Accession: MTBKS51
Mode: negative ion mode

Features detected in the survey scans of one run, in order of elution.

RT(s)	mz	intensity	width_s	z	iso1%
1080	742.587	2.6e1	5	-	-
1081	364.802	6.5e1	11	-	-
1081	264.866	2.9e1	6	-	-
1081	171.880	2.7e1	7	-	-
1081	610.633	2.4e1	5	-	-
1081	186.882	2.3e1	5	-	-
1081	101.943	2.0e1	6	-	-
1081	772.555	1.9e1	4	-	-
1081	814.561	1.5e1	5	-	-
1081	118.943	1.5e1	5	-	-
1081	379.789	5.4e1	13	-	-
1081	743.572	2.7e1	8	-	-
1081	353.858	1.7e1	7	-	-
1082	537.713	5.1e1	6	-	-
1082	191.936	2.0e1	11	-	-
1082	634.649	2.0e1	5	-	-
1082	424.786	7.4e1	5	-	-
1082	642.649	6.3e1	8	-	-
1082	496.715	6.0e1	4	-	-
1082	523.720	3.4e1	3	-	-
1082	482.786	3.3e1	5	-	-
1082	625.652	3.0e1	6	-	-
1082	510.738	1.8e1	3	-	-
1082	157.933	1.6e1	7	-	-
1083	525.717	7.1e1	5	1	39
1083	615.718	7.0e1	5	-	-
1083	726.589	3.3e1	7	-	-
1083	605.652	1.8e1	6	-	-
1083	557.698	1.7e1	4	-	-
1083	488.712	1.6e1	5	-	-
1083	888.491	1.3e1	8	-	-
1083	663.627	1.1e1	4	-	-
1083	554.724	5.8e1	9	-	-
1083	435.724	5.5e1	11	-	-
1083	480.727	3.7e1	5	-	-
1083	362.802	2.9e1	4	-	-
1083	145.880	1.6e1	6	-	-
1083	917.481	1.1e1	4	-	-
1084	599.717	2.9e1	3	-	-
1084	116.931	2.5e1	12	-	-
